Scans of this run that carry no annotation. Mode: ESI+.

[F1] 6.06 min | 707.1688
strong (>30%): 707.1709
medium (5-30%): 372.1007
weak (<5%): 371.0978 430.0866 190.9003 705.5365 306.8245 286.9932 445.1375 318.0012 373.0933 521.1344 536.8651 666.9813 266.0162 375.0742 264.8544 355.0819

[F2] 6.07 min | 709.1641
strong (>30%): 707.1645 709.1694
medium (5-30%): 168.0628 418.7375
weak (<5%): 132.9848 205.0494 371.8301 148.9858 246.1320 666.3683 316.7599 691.5939 314.7719 90.9721 256.8242 369.7826 208.0451 361.1030

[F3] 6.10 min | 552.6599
strong (>30%): 550.6223
medium (5-30%): 89.0608 549.3467 517.4566 107.9691 332.8670 238.8241 137.0641 501.4437 282.2967 501.0470 512.4109 273.2006 340.8364 374.7047
weak (<5%): 191.9048 269.0755 82.9391

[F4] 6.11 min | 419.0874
strong (>30%): 419.0894 80.9475
medium (5-30%): 82.9440 108.0427 326.0274 149.0267 190.9019 302.0569 91.9805 315.8668 396.8598 185.8903 218.0164 375.2570 298.0384 251.0332 352.7650
weak (<5%): 249.1795

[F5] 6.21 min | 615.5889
strong (>30%): 615.5842
medium (5-30%): 284.8145 402.7267 210.9844 473.0627 351.9535 156.1793 260.9493 335.8088 424.1764 213.0102 291.8505 534.1689 303.8265 194.0867 315.9510 410.7853 613.4807

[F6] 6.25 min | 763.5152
strong (>30%): 101.0709
medium (5-30%): 164.8997 596.6581 649.4413 109.0213 190.9097 370.7403 551.3411 760.5565 547.6505 221.0840 310.2516 257.8587 593.2753 615.5828 226.8571 340.9311 552.1718

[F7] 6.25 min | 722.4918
strong (>30%): 685.4373
medium (5-30%): 686.4436 607.3901 551.3330 495.2624 663.4518
weak (<5%): 608.3973 664.4662 687.4466 221.8661 552.3236 555.3775 263.8438 106.9648 282.0966 495.1769 555.0594 609.4802

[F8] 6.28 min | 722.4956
strong (>30%): 685.4348 686.4428
medium (5-30%): 663.4477 495.2664 607.3912 342.7730 552.3250 551.3242 664.4528
weak (<5%): 608.4025 665.4743 284.8169 363.1851 439.2068 663.5084 440.2205 685.6088 190.9120

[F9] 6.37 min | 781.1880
strong (>30%): 781.1840
medium (5-30%): 184.0835 355.0675 441.2899 373.1138 739.9463 778.2212 371.1146 386.7719 372.1032 223.0746 244.9240 257.9576 686.8824 137.0834 737.9789 779.2250 779.5881

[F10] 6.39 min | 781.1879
strong (>30%): 781.1888
medium (5-30%): 373.0985 371.0962 356.0737 429.0955 355.0680 281.0497 372.1025 359.0289
weak (<5%): 299.0575 520.1328 505.1151 268.0016 223.0692 447.8644 184.0764 317.2648 544.2872

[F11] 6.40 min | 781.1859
strong (>30%): 781.1874
medium (5-30%): 355.0667 371.0964 447.1181
weak (<5%): 446.1190 503.1021 504.1133 445.1091 373.0997 184.0736 400.7321 299.0712 356.0763 574.7695 431.0746 401.7290 329.0063 343.7624

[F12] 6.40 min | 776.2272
strong (>30%): 355.0693 371.0995 445.1171 359.0306 446.1284 356.0736 429.1019 297.0895 430.0854 225.0603
medium (5-30%): 286.0070 184.8886 343.7735 267.0014 362.0191 299.0613 774.5623 221.0863

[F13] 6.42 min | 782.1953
strong (>30%): 782.1931
medium (5-30%): 400.7382 451.3408 344.7729 357.0745 402.7379 495.2659 612.8417 446.1205 625.4156 779.7239 373.0950 516.3737 124.0862 252.8566 423.2249 738.9649 780.5392

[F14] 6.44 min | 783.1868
strong (>30%): 781.1876 783.1940 184.0739
medium (5-30%): 303.0941 699.4055 185.0812 737.3809 540.4590 663.4405 224.9829 487.2918 416.0291 199.0233 706.5093 470.7216 780.2796 107.9712 202.8626

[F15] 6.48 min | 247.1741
strong (>30%): 124.0875
medium (5-30%): 125.0901 148.0878 206.1388 124.0569 184.8882 189.1118
weak (<5%): 107.9639 165.0782 80.9537 218.8967 240.8752 190.1157 114.9890

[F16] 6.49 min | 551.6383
strong (>30%): 551.6307
medium (5-30%): 80.9472 359.8574 340.7815 383.2142 95.0476 315.1533 344.7949 404.9777 405.0167 175.0323 158.9911 219.0402 446.7950 449.2885 512.9639 531.7672 548.6359

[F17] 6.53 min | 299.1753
strong (>30%): 184.8723 235.8988 255.1427 258.8948 82.9460 253.1825

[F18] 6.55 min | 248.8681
strong (>30%): 124.0877
medium (5-30%): 125.0888 80.9476 90.9682 247.2471 230.1394 191.0099 149.0925
weak (<5%): 126.0435

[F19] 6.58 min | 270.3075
strong (>30%): 189.9951 247.9709 111.0836 264.9984 135.0021 156.9555 158.1590 205.0321 90.0496 191.9924 80.9490 145.8868 123.0409 209.1561 193.9982 254.2504 180.0260 109.1015

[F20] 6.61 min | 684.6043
strong (>30%): 190.9008 80.9472 607.1978 619.9460 345.9061 403.1830 682.1650 560.5488 141.1305 315.1868 190.8775 309.9938 345.0845 370.1809 381.0813 681.4275 381.2896
medium (5-30%): 347.0133

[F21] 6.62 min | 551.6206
strong (>30%): 80.9492 337.9957 216.9213 237.2255 281.2997 337.1260 96.9220 234.1314 382.7377 391.8311 222.8863 90.9756 222.8413 186.0379 424.8828 505.3294 258.9059 283.2787

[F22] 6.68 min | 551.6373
strong (>30%): 551.6370 189.1266
medium (5-30%): 190.9025 437.2065 216.9235 218.9172 90.9756 354.2672 124.0909 198.9806 309.1605 549.3442 261.0718 359.2245 177.0658 493.2150 549.1734 213.9837

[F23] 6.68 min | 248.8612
strong (>30%): 124.0869
medium (5-30%): 125.0900 80.9478 206.1394 90.9755
weak (<5%): 242.8732

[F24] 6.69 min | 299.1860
strong (>30%): 299.1865
medium (5-30%): 90.9773 160.0256 218.8549 167.8878 162.9070 270.9176 120.0424 163.1560 82.9453 242.8463 250.9164 119.9537 282.2627 252.8939

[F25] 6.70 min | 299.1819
strong (>30%): 299.1847
medium (5-30%): 252.0492 163.0319 184.8933 80.9327 297.3358 212.9959 221.1213 254.9965 283.0488 253.1751 82.9457 158.9707 256.1370 90.9744 231.0874

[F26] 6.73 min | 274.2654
strong (>30%): 122.1082 107.9670 219.1399 132.9876 244.0049

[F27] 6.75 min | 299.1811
strong (>30%): 299.1818
medium (5-30%): 90.9760 126.0077 297.2543 283.2793 252.8827 202.9004 253.1853 254.2802

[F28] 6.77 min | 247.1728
strong (>30%): 124.0869
medium (5-30%): 80.9478 125.0926 165.1163 181.0209
weak (<5%): 206.1424 100.0767 233.8806 235.8938 148.0883 158.9785 189.0124

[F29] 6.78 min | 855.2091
strong (>30%): 855.2072
medium (5-30%): 355.0695 371.1001 372.1076 373.0960 447.1130 300.0620 445.1263 298.0820 356.0721 357.0710 190.9048 299.0583 853.2572 151.0432 343.7738 267.0016 831.0219

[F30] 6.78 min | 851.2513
strong (>30%): 355.0722 371.1028 373.0976 445.1271 429.0842
medium (5-30%): 372.1047 299.0681 357.0650 268.9965 447.1060 266.9958 281.0500 300.0545 223.0607 356.0666 342.7690 431.0907 651.1667

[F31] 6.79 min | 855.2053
strong (>30%): 855.2042
medium (5-30%): 430.0914 357.0681 371.1067 355.0697 373.0922 356.0715 447.1286 445.1231 297.0851
weak (<5%): 372.1143 190.9052 853.5045 343.0199 157.9986 225.0415 359.0187 853.2430

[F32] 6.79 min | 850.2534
strong (>30%): 371.1018 355.0704 372.1024 445.1195 342.0204
medium (5-30%): 285.0127 356.0675 216.9240 149.0441 116.9939 359.0246 190.9001 344.9852 357.0781 373.0957 515.7502 523.1487 281.0528

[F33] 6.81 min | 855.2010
strong (>30%): 855.1966 355.0719
medium (5-30%): 445.1163 372.0966 373.1023 371.1049 431.0886 430.0854 408.1733 447.0944 223.0667 216.9200 852.2485 792.6644 357.0667 413.7555 727.4221 840.6116

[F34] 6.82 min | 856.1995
strong (>30%): 856.2075
medium (5-30%): 191.9006 371.1045 377.9714 512.8381 371.0588 391.7644 264.8684 426.1477 461.0836 797.0536 810.9385 418.7756 605.4838 811.1710 256.8218 285.0098 373.0753

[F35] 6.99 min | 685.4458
strong (>30%): 216.9253 446.1860 350.8607 287.9735 343.1140 348.9045 517.2971 343.7957 133.9799 223.1180 224.8972 428.8593 643.8583 412.8621 119.0074 190.8965 178.9867 266.8580

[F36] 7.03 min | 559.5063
strong (>30%): 82.9444 187.9967 216.9296 272.9377 80.9381 255.9910 206.8943 218.0150 426.9281 515.9853 213.0105 264.8558 540.8264 252.8792 342.7795 519.2554 226.0164 226.8999

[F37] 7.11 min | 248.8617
strong (>30%): 124.0868 125.0874 80.9470
medium (5-30%): 82.9457 247.2474 165.1084 193.0897 191.0297 166.1198 178.0656 177.1617 124.0567 181.8712 206.9289 90.9760 124.9257

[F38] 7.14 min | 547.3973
strong (>30%): 305.1399 80.9488 545.4005 82.9442 486.9846
medium (5-30%): 295.1457 208.8969 254.8233 305.7632 193.0107 342.7715 348.1825 244.9211 174.9363 298.2133 436.7574 306.1389 267.8368

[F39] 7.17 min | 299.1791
strong (>30%): 299.1806
medium (5-30%): 252.8737 184.8873 255.1426 226.9844

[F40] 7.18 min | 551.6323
strong (>30%): 551.6307
medium (5-30%): 82.9444 80.9479 193.1838 354.6779 508.0523 226.9513 316.7887 460.9351 210.8970 401.9901 382.9390 526.0394 184.8835 161.0156 193.9696 132.9408 182.0817

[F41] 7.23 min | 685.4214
strong (>30%): 613.9105 301.1770 459.0413 474.0778 410.7732 523.1794 464.1934 651.0047 208.9017 629.8023 301.1053 404.8471 266.9050 346.9748 262.9470 359.2164 554.8577 683.4451

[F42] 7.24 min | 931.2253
strong (>30%): 929.2250 931.2347
medium (5-30%): 394.7930 355.0773 474.0481 206.8916 226.9492 438.7930 596.7200 288.9413 324.2407 386.9929 604.9497 223.8800 524.9926 599.2846 602.0126 841.4686

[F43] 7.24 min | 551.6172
strong (>30%): 348.8891 90.9676 285.9411 480.0640 80.9472 129.9846 382.1254 107.9682 266.8485 369.8863 430.0424 206.9020 298.3421 257.8867 418.9796 260.8797 354.9571 302.9940

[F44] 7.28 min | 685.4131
strong (>30%): 226.9483 216.9276 357.0175 500.7318 637.0190 234.8978 516.9125 548.8354 569.9607 515.7405 265.9684 412.8427 486.1845 682.3979 224.1554 395.1992 453.1551 633.2378

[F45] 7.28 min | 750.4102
strong (>30%): 709.3890
medium (5-30%): 711.3683 710.3919 248.8631 315.0601 712.3915 481.8110 299.2843 472.1662 653.3339 332.0078 658.8198 411.9884 746.7272 711.4449 208.8719 229.9239 306.8922

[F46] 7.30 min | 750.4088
strong (>30%): 709.3841 711.3753
medium (5-30%): 710.3781 216.9202 712.3822 695.3499 693.3478 422.8798 694.3707 711.4786 319.2195 436.9873 302.0777 746.6337 420.8774 484.7059 495.8510 716.3889

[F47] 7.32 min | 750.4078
strong (>30%): 709.3776 710.3887 711.3832
medium (5-30%): 693.3474 712.3773 713.3832 471.1569 710.3098 80.9508 694.3412 177.0583 235.0557 331.1408 696.3688 90.9762 115.0509 299.0251 276.8935

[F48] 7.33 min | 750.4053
strong (>30%): 709.3824 711.3782 710.3832
medium (5-30%): 693.3415 712.3781 284.9601 712.3055 411.8603 694.3488 710.2858
weak (<5%): 438.7752 421.7466 444.8918 218.9135 695.3465 317.0460 441.2907 271.0953

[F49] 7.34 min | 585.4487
strong (>30%): 585.4517
medium (5-30%): 80.9480 82.9440 216.9325 254.9243 198.8864 422.0877 564.8854 280.8749 369.9534 263.2073 344.7815 145.0072 378.9949 185.8887 243.9081 158.9623 256.1390

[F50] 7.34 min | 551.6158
strong (>30%): 298.3473 216.9236 198.8638 549.4697 264.8666 549.2040 439.8234 314.9983 319.2313 296.3327 325.1501 422.9252
medium (5-30%): 381.7754 218.9098 260.8556 156.9456 362.7773 425.2381

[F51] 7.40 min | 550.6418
strong (>30%): 298.3535 303.1545 256.1710 306.9590
medium (5-30%): 306.8995 292.9260 98.9172 298.2779 324.8078 357.9478 375.8826 306.8457 362.9034 80.9458 216.9345 323.1231 270.8583 156.9121

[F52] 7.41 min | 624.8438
strong (>30%): 622.0272
medium (5-30%): 623.0308 540.0047
weak (<5%): 477.9840 558.0176 475.9966 225.9327 373.9657 248.9218 332.9404 290.9268 413.9764 603.4167 267.9377 621.8301 425.9183 288.9283 226.9540

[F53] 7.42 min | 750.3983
strong (>30%): 709.3828 710.3836 711.3741
medium (5-30%): 693.3508 712.3739 695.3372 653.3176 703.0118 299.0310 369.8049 260.1614 743.1649 373.1990 489.1902 655.3079 256.9153
weak (<5%): 216.9224 327.0356

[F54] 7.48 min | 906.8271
strong (>30%): 226.9513 158.9660
medium (5-30%): 362.9315 634.8710 770.8500 430.9155 498.9183 294.9386 770.8964 200.9662 781.4733 837.7921 283.0240 574.8929 903.5376 702.9387 272.9159 336.8364

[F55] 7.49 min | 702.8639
strong (>30%): 226.9531 430.9096 158.9641 362.9299
medium (5-30%): 291.9080 470.8717 106.9635 432.9272 433.9001 566.7725 546.7643 699.4509 294.9424 633.2673 252.8511 345.0150 377.0169 565.8027

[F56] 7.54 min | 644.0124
strong (>30%): 644.0131
medium (5-30%): 333.2572 637.7817 607.1666 569.1223 563.4365 187.1089 590.7714 353.0616 589.6328 267.9024 548.5962 546.1254 564.7260 258.8541 518.7764 298.1859 558.6937

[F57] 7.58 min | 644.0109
strong (>30%): 644.0114
medium (5-30%): 188.9211 576.2299 142.0134 472.8005 220.9677 285.8311 613.6754 158.9314 529.7335 575.1861 422.7838 146.0973 496.1301 303.8294 498.2578 562.5800 250.9333

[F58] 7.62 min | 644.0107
strong (>30%): 644.0162
medium (5-30%): 318.7960 550.7761 366.7266 521.6966 595.9277 588.6904 174.9895
weak (<5%): 613.1740 220.8971 210.8300 310.7148 336.8077 347.7978 338.8471 208.8385 401.7862 618.1627

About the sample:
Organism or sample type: Homo sapiens
Instrument: maXis
Preparation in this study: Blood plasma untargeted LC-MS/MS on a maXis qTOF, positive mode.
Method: LC-MS/MS positive mode maXis
Material: blood plasma
Time: 480 min after dosing
Clinical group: before antibiotics
Treatment: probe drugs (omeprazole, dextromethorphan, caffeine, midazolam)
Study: INN - Drug Metabolism Blood
Accession: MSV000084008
